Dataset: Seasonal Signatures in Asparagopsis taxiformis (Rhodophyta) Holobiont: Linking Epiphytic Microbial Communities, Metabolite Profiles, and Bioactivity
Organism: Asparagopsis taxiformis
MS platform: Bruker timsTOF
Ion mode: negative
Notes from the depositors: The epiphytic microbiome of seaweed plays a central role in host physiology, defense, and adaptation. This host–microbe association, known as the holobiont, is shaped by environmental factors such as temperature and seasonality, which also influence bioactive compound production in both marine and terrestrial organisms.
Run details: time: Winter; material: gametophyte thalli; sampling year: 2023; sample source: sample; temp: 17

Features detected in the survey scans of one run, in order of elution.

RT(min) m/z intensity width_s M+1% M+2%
0.41 138.922 1.7e4 8 - -
0.41 136.924 1.6e4 8 - -
0.41 180.915 1.3e4 8 - -
0.41 182.912 1.1e4 10 - -
0.41 161.046 5.2e3 6 - -
0.44 118.999 1.4e4 7 - -
0.44 137.009 1.2e4 7 - -
0.47 276.821 1.5e5 7 - -
0.47 274.823 1.5e5 7 - -
0.47 177.870 1.3e5 7 - -
0.47 160.843 1.1e5 7 - -
0.47 179.868 6.5e4 7 - -
0.47 175.872 6.3e4 7 - -
0.47 279.778 6.2e4 5 - -
0.47 199.993 6.2e4 7 - -
0.47 201.991 6.0e4 7 - -
0.47 281.917 5.9e4 5 - -
0.47 281.776 5.8e4 5 - -
0.47 278.818 5.3e4 7 - -
0.47 272.825 5.1e4 7 - -
0.47 158.845 5.1e4 5 - -
0.47 162.841 5.0e4 5 - -
0.47 373.773 3.8e4 9 - -
0.47 257.796 3.2e4 7 - -
0.47 259.794 3.1e4 7 - -
0.47 279.920 3.0e4 5 - -
0.47 378.729 2.9e4 5 - -
0.47 283.916 2.8e4 7 - -
0.47 277.781 2.1e4 5 - -
0.47 283.774 1.8e4 5 - -
0.47 262.752 1.8e4 5 - -
0.47 141.017 1.2e4 9 - -
0.47 113.023 4.8e3 9 - -
0.47 294.690 4.3e3 12 - -
0.50 262.839 6.9e5 7 3 52
0.50 260.841 3.5e5 9 3 -
0.50 182.825 2.9e5 7 - -
0.50 180.827 1.5e5 7 - -
0.50 184.823 1.4e5 7 - -
0.50 128.893 1.1e5 5 - -
0.50 342.765 8.3e4 5 - -
0.50 344.763 7.9e4 5 - -
0.50 346.737 4.3e4 7 - -
0.50 218.889 3.8e4 5 - -
0.50 216.891 3.1e4 5 - -
0.50 218.849 2.9e4 7 - -
0.50 130.891 2.8e4 5 - -
0.50 346.761 2.6e4 5 - -
0.50 388.640 2.6e4 5 - -
0.50 340.767 2.5e4 5 - -
0.50 124.992 2.4e4 7 - -
0.50 142.918 2.3e4 9 - -
0.50 140.920 1.9e4 9 - -
0.50 364.747 1.8e4 5 - -
0.50 386.642 1.7e4 5 - -
0.50 104.917 1.6e4 5 - -
0.50 335.018 1.6e4 7 - -
0.50 134.925 1.6e4 7 - -
0.50 366.745 1.6e4 7 - -
0.50 333.020 1.5e4 7 - -
0.50 102.919 1.5e4 5 - -
0.50 216.851 1.5e4 7 - -
0.50 390.638 1.5e4 5 - -
0.50 132.927 1.5e4 7 - -
0.50 220.847 1.4e4 7 - -
0.50 196.889 1.4e4 10 - -
0.50 198.887 1.3e4 7 - -
0.50 172.942 1.3e4 5 - -
0.50 138.981 1.3e4 7 - -
0.50 120.970 1.2e4 7 - -
0.50 206.910 1.1e4 5 - -
0.50 220.887 1.1e4 5 - -
0.50 450.643 1.1e4 5 - -
0.50 162.920 1.0e4 7 - -
0.50 200.867 9.3e3 9 - -
0.50 160.922 9.2e3 9 - -
0.50 204.912 9.1e3 7 - -
0.50 492.546 8.6e3 5 - -
0.50 198.869 8.4e3 9 - -
0.50 154.931 8.2e3 5 - -
0.50 490.548 7.5e3 5 - -
0.50 174.939 7.5e3 5 - -
0.50 300.795 7.2e3 9 - -
0.50 220.909 5.9e3 7 - -
0.50 298.817 5.9e3 7 - -
0.50 324.756 5.6e3 7 - -
0.50 156.928 5.2e3 5 - -
0.50 202.898 4.8e3 5 - -
0.50 418.693 4.4e3 11 - -
0.50 488.550 4.1e3 5 - -
0.50 140.977 4.0e3 7 - -
0.50 138.876 3.9e3 7 - -
0.50 420.691 3.7e3 9 - -
0.50 143.035 3.7e3 9 - -
0.53 172.843 2.3e6 7 1 49
0.53 170.845 1.1e6 7 1 -
0.53 218.831 6.4e5 7 2 55
0.53 216.833 5.5e5 7 - -
0.53 214.835 2.7e5 7 - -
0.53 103.004 8.2e4 7 - -
